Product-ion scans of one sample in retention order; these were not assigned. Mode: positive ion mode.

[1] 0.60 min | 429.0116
n	Product m/z	relative abundance
1	59.0609	0.05
2	331.0403	0.15
3	368.9762	0.10
4	429.0071	1.00
5	429.0130	0.80

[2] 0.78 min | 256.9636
n	Product m/z	relative abundance
1	215.1365	0.11
2	239.1630	0.11
3	240.1560	0.11
4	240.1889	0.11
5	256.9602	1.00
6	256.9648	0.95

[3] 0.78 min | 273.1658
n	Product m/z	relative abundance
1	55.0362	0.04
2	57.0831	0.04
3	59.0664	0.08
4	99.1186	0.08
5	161.0572	0.04
6	172.0935	0.04
7	273.1662	1.00

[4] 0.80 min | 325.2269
n	Product m/z	relative abundance
1	59.0630	0.12
2	280.1596	0.12
3	325.2229	1.00

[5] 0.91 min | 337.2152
n	Product m/z	relative abundance
1	59.0619	0.69
2	59.0728	0.10
3	125.1335	0.05
4	153.0857	0.05
5	167.1088	0.05
6	184.0967	0.05
7	194.0802	0.05
8	214.9559	0.05
9	216.9471	0.16
10	231.9204	0.05
11	279.0892	0.10
12	319.2248	0.10
13	337.2179	1.00

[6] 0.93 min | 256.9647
n	Product m/z	relative abundance
1	59.0695	0.05
2	98.9778	0.11
3	196.9109	0.11
4	240.1534	0.17
5	256.9665	1.00

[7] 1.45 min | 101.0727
n	Product m/z	relative abundance
1	56.9817	0.20
2	59.0619	1.00
3	60.0487	0.20
4	60.0531	0.20
5	74.0491	0.20
6	74.1075	0.20
7	82.9934	0.20
8	83.0218	0.20
9	101.0692	0.61
10	101.0749	0.80

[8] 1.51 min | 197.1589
n	Product m/z	relative abundance
1	58.0715	0.14
2	113.0356	0.28
3	152.9284	0.28
4	155.0780	1.00
5	155.0815	0.44
6	197.1609	0.44

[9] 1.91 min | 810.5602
n	Product m/z	relative abundance
1	133.0856	0.04
2	353.2118	0.04
3	466.5141	0.04
4	614.9444	0.04
5	686.8405	0.04
6	690.8454	0.04
7	704.7891	0.04
8	706.8424	0.04
9	748.8438	0.04
10	749.2885	0.04
11	749.3503	0.04
12	749.3929	0.04
13	750.7666	0.04
14	757.8756	0.04
15	757.9767	0.04
16	810.5587	1.00
17	810.5708	0.59

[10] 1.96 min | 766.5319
n	Product m/z	relative abundance
1	210.1648	0.04
2	580.7908	0.04
3	678.9312	0.04
4	687.9103	0.04
5	703.1577	0.04
6	704.2934	0.04
7	704.7847	0.04
8	704.8409	0.04
9	704.8972	0.04
10	705.1599	0.04
11	705.7866	0.04
12	722.6419	0.04
13	766.5265	1.00
14	766.5382	0.54

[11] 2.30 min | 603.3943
n	Product m/z	relative abundance
1	544.3123	0.09
2	544.3320	0.14
3	544.3419	0.14
4	544.3551	0.14
5	545.3214	0.32
6	545.3346	0.72
7	545.3445	0.91
8	545.3676	0.18
9	603.3947	1.00

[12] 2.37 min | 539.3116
n	Product m/z	relative abundance
1	539.1422	0.10
2	539.1553	0.10
3	539.1619	0.18
4	539.1750	0.15
5	539.2045	0.05
6	539.2439	0.08
7	539.2898	0.26
8	539.2964	0.55
9	539.3062	1.00
10	539.3160	0.66
11	539.3325	0.16
12	539.3391	0.18
13	539.3522	0.10
14	539.4375	0.05
15	539.7985	0.08
16	539.8051	0.15
17	539.8116	0.13

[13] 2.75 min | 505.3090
n	Product m/z	relative abundance
1	364.2881	0.11
2	487.2998	0.11
3	505.3097	1.00
4	505.3161	0.89

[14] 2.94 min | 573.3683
n	Product m/z	relative abundance
1	185.0663	0.04
2	221.1609	0.04
3	542.8298	0.04
4	543.2776	0.04
5	543.3303	0.04
6	555.3709	0.04
7	555.7372	0.04
8	564.8976	0.04
9	571.6202	0.04
10	573.3646	0.71
11	573.3748	1.00

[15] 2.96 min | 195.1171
n	Product m/z	relative abundance
1	82.0667	0.05
2	82.0731	0.05
3	89.0586	0.10
4	116.9705	0.05
5	125.0641	0.05
6	125.0735	0.05
7	133.0842	0.15
8	133.0989	0.05
9	135.0605	0.05
10	153.0736	0.10
11	153.0981	0.10
12	177.1154	0.10
13	177.1267	0.10
14	195.1151	0.30
15	195.1190	1.00

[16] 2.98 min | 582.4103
n	Product m/z	relative abundance
1	523.3433	0.22
2	524.3555	0.89
3	524.3685	0.89
4	524.3782	0.33
5	524.3846	0.33
6	544.3625	0.17
7	582.4070	1.00
8	582.4172	0.50

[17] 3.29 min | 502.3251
n	Product m/z	relative abundance
1	104.1044	0.05
2	443.2314	0.05
3	443.2433	0.10
4	480.3289	0.15
5	502.3220	0.60
6	502.3315	1.00

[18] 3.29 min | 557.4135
n	Product m/z	relative abundance
1	59.0707	0.04
2	436.7736	0.08
3	548.8903	0.12
4	557.4136	1.00

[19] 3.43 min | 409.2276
n	Product m/z	relative abundance
1	149.0243	0.15
2	172.1083	0.15
3	172.1138	0.38
4	172.1379	0.15
5	327.2185	0.62
6	327.2288	0.77
7	327.2365	0.38
8	409.2267	1.00

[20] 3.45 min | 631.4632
n	Product m/z	relative abundance
1	122.1361	0.05
2	327.2265	0.05
3	516.2019	0.05
4	524.8182	0.05
5	555.4184	0.05
6	572.4153	0.05
7	586.3176	0.05
8	587.2006	0.05
9	623.4426	0.05
10	631.4622	1.00
11	631.4694	0.74

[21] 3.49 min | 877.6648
n	Product m/z	relative abundance
1	358.3875	0.05
2	774.0521	0.05
3	790.1851	0.05
4	816.1230	0.05
5	817.3343	0.05
6	817.8312	0.05
7	818.1141	0.05
8	818.1788	0.05
9	833.3960	0.05
10	877.6567	1.00
11	877.6650	0.89

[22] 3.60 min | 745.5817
n	Product m/z	relative abundance
1	577.8092	0.04
2	745.5804	1.00
3	745.5919	0.64

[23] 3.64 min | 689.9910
n	Product m/z	relative abundance
1	168.1005	0.05
2	270.2947	0.05
3	689.9851	0.38
4	689.9925	1.00
5	689.9999	0.48

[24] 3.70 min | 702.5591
n	Product m/z	relative abundance
1	271.2573	0.11
2	614.7877	0.11
3	640.7918	0.11
4	641.0099	0.11
5	641.0601	0.11
6	642.0657	0.11
7	644.4200	0.11
8	656.5420	0.11
9	702.5525	1.00

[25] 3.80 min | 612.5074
n	Product m/z	relative abundance
1	595.4597	0.13
2	612.5013	1.00
3	612.5153	0.87

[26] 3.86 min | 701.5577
n	Product m/z	relative abundance
1	178.1210	0.07
2	639.7548	0.07
3	684.4105	0.13
4	701.5527	1.00
5	701.5640	1.00

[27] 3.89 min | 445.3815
n	Product m/z	relative abundance
1	59.0621	0.76
2	59.0686	1.00
3	341.0011	0.49
4	341.0220	0.49
5	429.0894	0.49
6	445.3820	1.00

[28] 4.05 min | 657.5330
n	Product m/z	relative abundance
1	376.9189	0.07
2	447.8510	0.07
3	489.8072	0.07
4	598.2824	0.07
5	613.7809	0.07
6	613.8930	0.07
7	614.0786	0.07
8	635.4649	0.07
9	636.8048	0.07
10	639.3138	0.07
11	640.3073	0.07
12	640.4146	0.07
13	657.5362	1.00

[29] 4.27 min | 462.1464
n	Product m/z	relative abundance
1	341.0033	0.08
2	341.0163	0.15
3	379.1987	0.08
4	429.0800	0.27
5	429.0859	0.23
6	429.1005	0.19
7	445.1042	0.38
8	445.1131	0.50
9	445.1191	1.00
10	445.1310	0.42
11	462.1417	0.58
12	462.1508	0.65

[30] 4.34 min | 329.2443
n	Product m/z	relative abundance
1	98.9834	0.27
2	98.9890	0.23
3	174.9910	0.32
4	174.9966	0.36
5	176.9834	0.18
6	176.9966	0.14
7	251.0061	0.27
8	253.0001	0.59
9	329.2427	1.00

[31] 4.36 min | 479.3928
n	Product m/z	relative abundance
1	88.1091	0.31
2	88.1117	0.63
3	88.1144	0.50
4	88.1170	0.44
5	89.1132	0.12
6	89.1172	0.25
7	479.3878	1.00

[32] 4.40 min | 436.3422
n	Product m/z	relative abundance
1	149.0256	0.13
2	391.2778	0.43
3	391.2862	0.57
4	419.3457	0.13
5	419.3688	0.26
6	419.3833	0.17
7	436.3390	1.00

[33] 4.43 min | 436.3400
n	Product m/z	relative abundance
1	149.0257	0.22
2	167.0337	0.13
3	391.2838	0.52
4	391.2922	0.22
5	419.3693	0.35
6	436.3394	1.00
7	436.3454	0.65

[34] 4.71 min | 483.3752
n	Product m/z	relative abundance
1	340.2106	0.07
2	466.3490	0.07
3	466.4070	0.07
4	474.8451	0.15
5	474.8543	0.15
6	474.8605	0.26
7	474.8697	0.22
8	474.8820	0.15
9	475.3563	0.07
10	483.3713	1.00
11	483.3775	0.81

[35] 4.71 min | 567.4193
n	Product m/z	relative abundance
1	83.0923	0.05
2	211.1467	0.10
3	429.3143	0.10
4	469.3347	0.10
5	531.2390	0.05
6	531.4116	0.05
7	533.3611	0.05
8	537.2283	0.05
9	543.8737	0.05
10	546.2486	0.05
11	549.0095	0.05
12	549.1551	0.05
13	549.3538	0.05
14	549.3836	0.10
15	549.3969	0.30
16	549.4101	0.25
17	549.4233	0.15
18	567.4155	1.00

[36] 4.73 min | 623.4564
n	Product m/z	relative abundance
1	59.0618	0.05
2	59.0672	0.05
3	614.9394	0.05
4	623.4510	1.00
5	623.4581	0.98

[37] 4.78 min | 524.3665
n	Product m/z	relative abundance
1	133.0856	0.20
2	447.1182	0.39
3	507.4136	0.61
4	507.4232	1.00
5	507.4359	1.00
6	524.3636	0.39
7	524.3733	0.80

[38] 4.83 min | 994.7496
n	Product m/z	relative abundance
1	338.6957	0.04
2	369.3507	0.04
3	901.5831	0.04
4	901.9225	0.04
5	904.6402	0.04
6	916.4969	0.04
7	932.8012	0.08
8	994.7359	0.96
9	994.7448	1.00
10	994.7537	1.00

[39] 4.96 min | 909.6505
n	Product m/z	relative abundance
1	177.1059	0.05
2	235.1439	0.05
3	821.8475	0.05
4	909.6445	1.00
5	909.6573	0.85

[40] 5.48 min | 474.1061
n	Product m/z	relative abundance
1	95.0565	0.04
2	172.1176	0.16
3	474.1040	0.72
4	474.1101	1.00

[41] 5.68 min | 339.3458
n	Product m/z	relative abundance
1	198.1802	0.10
2	322.3122	0.15
3	339.3412	0.65
4	339.3489	1.00

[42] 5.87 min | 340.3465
n	Product m/z	relative abundance
1	110.1076	0.05
2	253.2364	0.05
3	305.3040	0.05
4	323.2639	0.03
5	323.3172	0.08
6	323.3274	0.05
7	340.3437	0.68
8	340.3515	1.00

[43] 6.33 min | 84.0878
n	Product m/z	relative abundance
1	66.0465	0.06
2	84.0844	1.00
3	84.0896	0.35

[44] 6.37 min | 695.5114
n	Product m/z	relative abundance
1	59.0597	0.05
2	673.5222	0.11
3	693.3492	0.11
4	695.5050	1.00
5	695.5162	0.89

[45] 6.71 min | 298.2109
n	Product m/z	relative abundance
1	248.2447	1.00
2	248.2491	0.76
3	256.9616	0.76
4	257.8933	0.24
5	265.2442	0.49
6	266.2438	0.49
7	266.2531	1.00
8	266.2623	1.00
9	282.0612	0.24
10	298.2129	1.00

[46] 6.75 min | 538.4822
n	Product m/z	relative abundance
1	281.0468	0.08
2	417.0490	0.08
3	505.1122	0.12
4	521.1334	0.08
5	538.4828	1.00

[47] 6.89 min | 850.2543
n	Product m/z	relative abundance
1	221.0890	0.04
2	355.0673	0.09
3	519.1451	0.09
4	573.4891	0.09
5	815.2056	0.14
6	850.2551	1.00

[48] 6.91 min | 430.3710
n	Product m/z	relative abundance
1	102.1259	0.05
2	159.1227	0.05
3	191.1076	0.05
4	218.1619	0.05
5	229.1550	0.05
6	266.9247	0.05
7	276.2192	0.05
8	279.2732	0.05
9	312.2753	0.05
10	312.9548	0.05
11	335.1814	0.05
12	370.0785	0.05
13	372.8452	0.05
14	386.9248	0.11
15	430.3715	1.00

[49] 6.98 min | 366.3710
n	Product m/z	relative abundance
1	83.0848	0.10
2	87.8904	0.10
3	88.1131	1.00
4	331.3331	0.09
5	366.3670	0.33
6	366.3724	0.38

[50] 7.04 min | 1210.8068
n	Product m/z	relative abundance
1	799.2933	0.06
2	1148.8656	0.11
3	1206.9929	0.06
4	1208.2744	0.06
5	1208.5887	0.06
6	1210.7903	0.71
7	1210.8000	0.93
8	1210.8148	0.70
9	1210.8247	1.00

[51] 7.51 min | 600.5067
n	Product m/z	relative abundance
1	202.1361	0.05
2	217.1514	0.05
3	270.2295	0.05
4	313.2805	0.09
5	327.2598	0.05
6	435.9596	0.05
7	486.2093	0.05
8	496.1385	0.05
9	505.1768	0.05
10	518.8792	0.05
11	538.3529	0.05
12	541.2416	0.05
13	556.7542	0.05
14	556.8243	0.05
15	600.5007	0.91
16	600.5111	1.00

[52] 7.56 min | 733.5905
n	Product m/z	relative abundance
1	675.5122	0.19
2	675.5195	0.27
3	675.5269	1.00
4	675.5342	0.58
5	675.5490	0.66
6	675.5563	0.77
7	675.5673	0.27
8	733.5841	0.53
9	733.5956	0.38

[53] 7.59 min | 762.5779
n	Product m/z	relative abundance
1	704.4844	0.23
2	704.5032	0.65
3	704.5106	0.79
4	704.5219	0.98
5	704.5369	0.42
6	704.5482	0.32
7	723.5383	0.19
8	762.5726	1.00
9	762.5883	0.71

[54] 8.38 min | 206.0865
n	Product m/z	relative abundance
1	146.9193	0.14
2	149.0143	0.09
3	149.0212	0.38
4	149.0315	0.24
5	150.0181	0.14
6	150.0215	0.29
7	150.0267	1.00
8	206.0826	0.09
9	206.0867	0.24

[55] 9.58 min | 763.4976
n	Product m/z	relative abundance
1	705.5817	0.61
2	705.6042	0.44
3	763.4957	0.89
4	763.5073	1.00

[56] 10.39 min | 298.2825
n	Product m/z	relative abundance
1	137.1342	0.14
2	206.1979	0.14
3	248.2410	0.22
4	256.9602	0.22
5	266.2378	0.14
6	266.2516	0.29
7	280.2733	0.14
8	298.2821	1.00

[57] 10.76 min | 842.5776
n	Product m/z	relative abundance
1	784.5630	0.38
2	784.5749	0.54
3	784.5867	0.49
4	784.5986	0.43
5	842.5653	1.00
6	842.5735	0.94
7	842.5858	0.88

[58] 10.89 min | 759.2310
n	Product m/z	relative abundance
1	184.0739	0.76
2	735.5782	0.76
3	756.5406	1.00
4	757.5358	0.76

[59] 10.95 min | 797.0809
n	Product m/z	relative abundance
1	760.5571	0.22
2	760.5805	0.29
3	761.5823	0.32
4	761.6057	0.29
5	782.5656	0.29
6	783.5619	0.38
7	797.0745	0.58
8	797.0864	1.00

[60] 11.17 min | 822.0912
n	Product m/z	relative abundance
1	810.5815	0.37
2	810.5936	0.40
3	810.6097	0.31
4	811.5955	0.40
5	811.6157	0.25
6	822.0823	0.66
7	822.0905	1.00
8	822.0986	0.59

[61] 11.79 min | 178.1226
n	Product m/z	relative abundance
1	58.0650	0.02
2	91.0550	0.05
3	118.9468	0.02
4	119.0439	0.03
5	119.0470	0.07
6	150.0244	0.03
7	178.1189	0.75
8	178.1227	1.00

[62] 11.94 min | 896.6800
n	Product m/z	relative abundance
1	838.5994	0.44
2	838.6116	1.00
3	838.6198	0.57
4	896.6725	0.72
5	896.6810	0.82

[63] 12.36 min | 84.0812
n	Product m/z	relative abundance
1	67.0172	0.05
2	84.0809	0.84
3	84.0835	1.00

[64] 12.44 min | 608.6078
n	Product m/z	relative abundance
1	58.9004	0.08
2	59.0632	0.15
3	59.0675	0.15
4	486.8728	0.08
5	502.8578	0.08
6	502.9307	0.08
7	505.0019	0.08
8	520.5312	0.08
9	521.1117	0.08
10	523.7695	0.08
11	527.1540	0.08
12	608.6016	1.00

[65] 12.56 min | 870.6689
n	Product m/z	relative abundance
1	812.5588	0.08
2	812.5870	0.16
3	812.5991	0.32
4	812.6071	0.47
5	812.6152	0.51
6	812.6353	0.24
7	838.6415	0.16
8	870.6596	0.64
9	870.6680	1.00
10	870.6763	0.56

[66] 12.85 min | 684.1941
n	Product m/z	relative abundance
1	429.0723	0.10
2	667.5274	0.10
3	682.0466	0.10
4	684.1884	1.00
5	684.1995	0.90

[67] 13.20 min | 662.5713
n	Product m/z	relative abundance
1	58.8914	0.04
2	339.2810	0.13
3	363.2906	0.08
4	627.5440	0.08
5	645.5273	0.13
6	645.5488	0.17
7	662.5712	1.00

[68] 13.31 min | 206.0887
n	Product m/z	relative abundance
1	146.9105	0.10
2	146.9207	0.16
3	149.0175	0.26
4	149.0244	0.37
5	150.0230	0.58
6	150.0282	1.00
7	150.0334	0.47
8	206.0883	0.37

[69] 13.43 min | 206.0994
n	Product m/z	relative abundance
1	58.0736	0.05
2	146.9136	0.10
3	149.0154	0.10
4	149.0189	0.31
5	149.0241	0.47
6	150.0175	0.16
7	150.0261	0.79
8	150.0313	1.00
9	206.0961	0.21

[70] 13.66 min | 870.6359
n	Product m/z	relative abundance
1	413.2630	0.06
2	799.6200	0.13
3	799.6440	0.20
4	799.6840	0.26
5	870.6241	0.93
6	870.6366	1.00
7	870.6450	0.74

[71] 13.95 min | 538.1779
n	Product m/z	relative abundance
1	281.0540	0.18
2	283.0495	0.11
3	505.1090	0.18
4	521.1269	0.29
5	521.1334	0.29
6	538.1747	1.00
7	538.1845	0.64

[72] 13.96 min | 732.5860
n	Product m/z	relative abundance
1	60.0597	0.04
2	591.5517	0.09
3	732.5767	1.00
4	732.5844	0.50
5	732.5958	0.59

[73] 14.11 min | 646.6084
n	Product m/z	relative abundance
1	610.5956	0.09
2	628.5698	0.35
3	628.5875	1.00
4	628.5946	0.71
5	628.6017	0.81
6	628.6123	0.56
7	628.6194	0.54
8	628.6335	0.12
9	646.6000	0.94
10	646.6179	0.78

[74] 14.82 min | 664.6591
n	Product m/z	relative abundance
1	367.3419	0.18
2	646.6342	0.35
3	664.6575	1.00
4	664.6685	0.95

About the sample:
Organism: Homo sapiens
Preparation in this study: Plasma lipid extraction; UPLC (ACQUITY H-Class) coupled to TripleTOF 5600 mass spectrometer.
Study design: Plasma lipidomics of women with cervical intraepithelial neoplasia grades 1 and 2/3, cervical cancer, and healthy controls. The study asks how plasma lipids change along progression from normal to precancer to cancer.
Run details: material: plasma; clinical group: cervical cancer
Study: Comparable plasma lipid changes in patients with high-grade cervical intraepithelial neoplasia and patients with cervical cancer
